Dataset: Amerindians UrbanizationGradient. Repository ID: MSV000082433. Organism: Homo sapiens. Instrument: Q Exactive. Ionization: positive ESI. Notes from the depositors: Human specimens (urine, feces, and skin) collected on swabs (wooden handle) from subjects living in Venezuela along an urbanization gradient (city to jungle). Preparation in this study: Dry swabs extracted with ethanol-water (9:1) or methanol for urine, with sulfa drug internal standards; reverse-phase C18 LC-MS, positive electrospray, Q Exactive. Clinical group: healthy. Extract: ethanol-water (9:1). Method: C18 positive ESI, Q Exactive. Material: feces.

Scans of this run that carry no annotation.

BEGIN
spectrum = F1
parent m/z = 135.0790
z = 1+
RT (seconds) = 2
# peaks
MZ 93.045 INT 9999
MZ 94.053 INT 7572
MZ 135.079 INT 6235
MZ 84.032 INT 1147
MZ 107.085 INT 314
MZ 95.061 INT 312
MZ 83.024 INT 300
MZ 56.037 INT 179
MZ 79.055 INT 157
MZ 95.056 INT 138
MZ 109.040 INT 138
MZ 93.070 INT 121
MZ 81.045 INT 112
MZ 68.037 INT 108
MZ 107.049 INT 103
END

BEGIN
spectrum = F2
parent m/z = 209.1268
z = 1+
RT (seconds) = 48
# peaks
MZ 162.055 INT 9999
MZ 209.127 INT 4108
MZ 163.059 INT 3169
MZ 107.049 INT 878
MZ 192.102 INT 623
MZ 190.050 INT 482
MZ 133.065 INT 421
MZ 191.055 INT 306
MZ 148.112 INT 289
MZ 168.102 INT 288
MZ 191.119 INT 225
MZ 84.081 INT 183
MZ 149.060 INT 149
MZ 86.097 INT 135
MZ 196.035 INT 123
MZ 191.082 INT 111
MZ 144.044 INT 102
MZ 187.028 INT 102
END

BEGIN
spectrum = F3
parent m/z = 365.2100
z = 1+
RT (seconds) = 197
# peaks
MZ 180.102 INT 9999
MZ 240.123 INT 7402
MZ 222.113 INT 1990
MZ 126.091 INT 1393
MZ 365.206 INT 1330
MZ 162.091 INT 1247
MZ 305.185 INT 1121
MZ 83.086 INT 756
MZ 347.196 INT 640
MZ 181.105 INT 381
MZ 241.127 INT 355
MZ 55.055 INT 353
MZ 190.122 INT 252
MZ 287.175 INT 165
MZ 166.086 INT 154
MZ 134.096 INT 126
MZ 194.117 INT 124
MZ 150.091 INT 108
MZ 204.102 INT 104
END

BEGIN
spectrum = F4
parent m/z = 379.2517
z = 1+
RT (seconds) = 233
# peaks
MZ 81.070 INT 9999
MZ 126.091 INT 9813
MZ 107.086 INT 9042
MZ 95.086 INT 8949
MZ 119.086 INT 8549
MZ 133.101 INT 7948
MZ 121.101 INT 7782
MZ 93.070 INT 7768
MZ 109.101 INT 7026
MZ 361.238 INT 6899
MZ 159.117 INT 6542
MZ 343.227 INT 6518
MZ 147.117 INT 6484
MZ 135.117 INT 6401
MZ 83.086 INT 6210
MZ 145.101 INT 6161
MZ 71.049 INT 5683
MZ 325.216 INT 5615
MZ 125.096 INT 5507
MZ 105.070 INT 5004
MZ 69.070 INT 4602
MZ 55.055 INT 4480
MZ 157.101 INT 4209
MZ 166.087 INT 4150
MZ 131.086 INT 4108
MZ 127.112 INT 3969
MZ 203.106 INT 3894
MZ 109.065 INT 3889
MZ 99.044 INT 3696
MZ 173.132 INT 3637
MZ 67.055 INT 3564
MZ 85.065 INT 3540
MZ 161.132 INT 3496
MZ 99.080 INT 3444
MZ 135.080 INT 3296
MZ 291.170 INT 3278
END

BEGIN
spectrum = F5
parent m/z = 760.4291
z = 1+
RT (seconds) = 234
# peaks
MZ 343.165 INT 9999
MZ 180.102 INT 1315
MZ 344.169 INT 1053
MZ 468.251 INT 814
MZ 303.169 INT 360
MZ 126.092 INT 306
MZ 280.132 INT 293
MZ 270.150 INT 267
MZ 164.071 INT 265
MZ 166.086 INT 251
MZ 83.086 INT 229
MZ 760.424 INT 202
MZ 86.097 INT 169
MZ 331.165 INT 166
MZ 345.181 INT 146
MZ 353.231 INT 136
MZ 168.102 INT 130
MZ 335.198 INT 129
MZ 304.173 INT 122
MZ 456.251 INT 122
END

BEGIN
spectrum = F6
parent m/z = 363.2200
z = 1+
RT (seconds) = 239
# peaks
MZ 363.216 INT 9999
MZ 105.070 INT 8271
MZ 169.101 INT 8178
MZ 185.081 INT 8149
MZ 109.101 INT 7753
MZ 147.117 INT 7699
MZ 187.148 INT 7475
MZ 95.086 INT 7348
MZ 119.086 INT 7192
MZ 107.086 INT 6791
MZ 211.148 INT 6572
MZ 131.086 INT 6484
MZ 145.101 INT 6410
MZ 81.070 INT 5878
MZ 121.101 INT 5410
MZ 93.070 INT 5278
MZ 91.054 INT 5170
MZ 185.133 INT 5034
MZ 67.055 INT 4965
MZ 69.070 INT 4934
MZ 133.101 INT 4648
MZ 229.158 INT 4165
MZ 117.070 INT 4128
MZ 79.054 INT 4038
MZ 133.065 INT 4025
MZ 137.060 INT 3979
MZ 159.117 INT 3957
MZ 155.086 INT 3896
MZ 109.065 INT 3803
MZ 95.049 INT 3781
MZ 129.055 INT 3757
MZ 143.085 INT 3713
MZ 129.070 INT 3676
MZ 55.055 INT 3672
MZ 183.117 INT 3642
MZ 189.128 INT 3554
END

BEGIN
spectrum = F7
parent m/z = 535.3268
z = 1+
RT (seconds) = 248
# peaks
MZ 535.324 INT 9999
MZ 388.286 INT 1728
MZ 81.070 INT 1683
MZ 261.145 INT 1622
MZ 95.086 INT 1529
MZ 107.086 INT 1345
MZ 517.317 INT 1277
MZ 133.101 INT 1168
MZ 180.101 INT 1162
MZ 145.101 INT 1136
MZ 119.086 INT 1094
MZ 149.096 INT 1033
MZ 295.150 INT 1030
MZ 93.070 INT 998
MZ 121.101 INT 987
MZ 159.117 INT 937
MZ 125.096 INT 926
MZ 109.101 INT 864
MZ 105.070 INT 825
MZ 83.086 INT 821
MZ 389.290 INT 790
MZ 55.055 INT 765
MZ 157.101 INT 754
MZ 69.070 INT 729
MZ 67.055 INT 711
MZ 297.167 INT 690
MZ 99.080 INT 687
MZ 135.080 INT 662
MZ 147.117 INT 661
MZ 85.065 INT 650
MZ 447.346 INT 626
MZ 499.303 INT 614
MZ 171.117 INT 603
MZ 173.132 INT 597
MZ 126.091 INT 594
MZ 161.132 INT 585
END

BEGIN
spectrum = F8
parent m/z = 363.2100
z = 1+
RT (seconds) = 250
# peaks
MZ 237.132 INT 9999
MZ 95.086 INT 9479
MZ 109.101 INT 7963
MZ 147.117 INT 7709
MZ 107.086 INT 7168
MZ 93.070 INT 7141
MZ 81.070 INT 6935
MZ 121.101 INT 6648
MZ 105.070 INT 6638
MZ 133.101 INT 6452
MZ 69.070 INT 6166
MZ 236.128 INT 6002
MZ 131.086 INT 5848
MZ 119.086 INT 5821
MZ 187.148 INT 5540
MZ 169.101 INT 5466
MZ 327.232 INT 5124
MZ 211.148 INT 5053
MZ 145.101 INT 5026
MZ 99.044 INT 4917
MZ 185.081 INT 4761
MZ 67.055 INT 4668
MZ 83.086 INT 4430
MZ 159.117 INT 4271
MZ 161.133 INT 4260
MZ 91.054 INT 4143
MZ 185.133 INT 4016
MZ 135.117 INT 3913
MZ 55.055 INT 3756
MZ 171.117 INT 3608
MZ 137.060 INT 3587
MZ 129.070 INT 3496
MZ 79.054 INT 3367
MZ 229.159 INT 3343
MZ 95.049 INT 3303
MZ 109.065 INT 3292
END

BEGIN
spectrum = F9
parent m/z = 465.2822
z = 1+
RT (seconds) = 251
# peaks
MZ 465.287 INT 9999
MZ 81.070 INT 2837
MZ 93.070 INT 2027
MZ 95.086 INT 1902
MZ 133.101 INT 1791
MZ 85.065 INT 1771
MZ 121.101 INT 1761
MZ 119.086 INT 1604
MZ 429.254 INT 1532
MZ 125.096 INT 1527
MZ 145.101 INT 1501
MZ 107.086 INT 1445
MZ 131.086 INT 1380
MZ 159.117 INT 1374
MZ 99.080 INT 1362
MZ 259.152 INT 1341
MZ 69.070 INT 1317
MZ 109.101 INT 1279
MZ 245.136 INT 1268
MZ 79.054 INT 1247
MZ 411.249 INT 1233
MZ 217.122 INT 1224
MZ 147.117 INT 1208
MZ 105.070 INT 1166
MZ 171.117 INT 1144
MZ 67.055 INT 1136
MZ 249.109 INT 1129
MZ 135.117 INT 1098
MZ 227.126 INT 1077
MZ 97.065 INT 1075
MZ 393.239 INT 1072
MZ 161.096 INT 1053
MZ 83.086 INT 1042
MZ 447.274 INT 1036
MZ 91.054 INT 1034
MZ 157.101 INT 1027
END

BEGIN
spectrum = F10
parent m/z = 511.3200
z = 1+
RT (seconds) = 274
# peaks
MZ 81.070 INT 9999
MZ 95.086 INT 9921
MZ 93.070 INT 6196
MZ 107.086 INT 6196
MZ 217.123 INT 5932
MZ 119.085 INT 5717
MZ 133.101 INT 5546
MZ 121.101 INT 5112
MZ 109.101 INT 5004
MZ 131.086 INT 4995
MZ 171.117 INT 4875
MZ 149.096 INT 4768
MZ 145.101 INT 4753
MZ 69.070 INT 4587
MZ 147.117 INT 4558
MZ 105.070 INT 4531
MZ 79.054 INT 4480
MZ 99.080 INT 4340
MZ 159.117 INT 4240
MZ 85.065 INT 4128
MZ 67.055 INT 4065
MZ 221.153 INT 4021
MZ 161.133 INT 3906
MZ 157.101 INT 3720
MZ 121.065 INT 3657
MZ 135.080 INT 3608
MZ 135.117 INT 3515
MZ 185.132 INT 3357
MZ 189.127 INT 3315
MZ 83.086 INT 3220
MZ 219.138 INT 3193
MZ 475.304 INT 3161
MZ 173.132 INT 3142
MZ 183.117 INT 3103
MZ 97.065 INT 3076
MZ 91.054 INT 3044
END

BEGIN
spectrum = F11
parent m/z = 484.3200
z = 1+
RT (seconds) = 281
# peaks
MZ 81.070 INT 9999
MZ 95.086 INT 9667
MZ 93.070 INT 7709
MZ 107.086 INT 6962
MZ 133.101 INT 6772
MZ 109.101 INT 6537
MZ 135.117 INT 6528
MZ 121.101 INT 5908
MZ 159.117 INT 5585
MZ 145.101 INT 5580
MZ 119.086 INT 5439
MZ 149.096 INT 5341
MZ 67.055 INT 5180
MZ 147.117 INT 5014
MZ 105.070 INT 4724
MZ 79.054 INT 4509
MZ 131.086 INT 4145
MZ 69.070 INT 4057
MZ 99.081 INT 3764
MZ 161.133 INT 3618
MZ 85.065 INT 3584
MZ 149.133 INT 3554
MZ 83.086 INT 3525
MZ 171.117 INT 3408
MZ 125.096 INT 3396
MZ 97.065 INT 3335
MZ 111.081 INT 3210
MZ 205.160 INT 3205
MZ 413.267 INT 3176
MZ 447.347 INT 3142
MZ 55.055 INT 3064
MZ 219.138 INT 3042
MZ 173.132 INT 2951
MZ 187.148 INT 2934
MZ 135.081 INT 2837
MZ 137.096 INT 2822
END

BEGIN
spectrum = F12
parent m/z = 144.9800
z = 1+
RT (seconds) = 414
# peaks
MZ 121.966 INT 9999
MZ 62.930 INT 1716
MZ 103.956 INT 1018
MZ 144.982 INT 832
END

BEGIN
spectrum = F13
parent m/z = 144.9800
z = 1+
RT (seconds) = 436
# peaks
MZ 121.966 INT 9999
MZ 62.930 INT 1699
MZ 103.956 INT 1136
MZ 144.982 INT 687
END

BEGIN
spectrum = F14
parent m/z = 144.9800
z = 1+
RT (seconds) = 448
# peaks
MZ 121.966 INT 9999
MZ 62.930 INT 1701
MZ 103.956 INT 1180
MZ 144.982 INT 689
END

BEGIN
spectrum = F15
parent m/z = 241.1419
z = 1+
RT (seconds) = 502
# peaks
MZ 241.141 INT 9999
MZ 217.960 INT 1550
MZ 71.086 INT 1526
MZ 194.943 INT 1510
MZ 181.086 INT 1401
MZ 223.133 INT 1388
MZ 93.070 INT 1346
MZ 99.044 INT 1340
MZ 159.117 INT 1162
MZ 95.086 INT 1120
MZ 71.050 INT 1092
MZ 177.128 INT 1049
MZ 109.101 INT 1015
MZ 89.060 INT 993
MZ 121.101 INT 915
MZ 107.086 INT 875
MZ 57.070 INT 814
MZ 97.101 INT 808
MZ 81.070 INT 801
MZ 69.070 INT 763
MZ 95.049 INT 731
MZ 125.096 INT 726
MZ 97.065 INT 719
MZ 149.133 INT 711
MZ 168.805 INT 697
MZ 123.080 INT 693
MZ 181.049 INT 671
MZ 85.117 INT 621
MZ 70.959 INT 536
MZ 63.984 INT 535
END
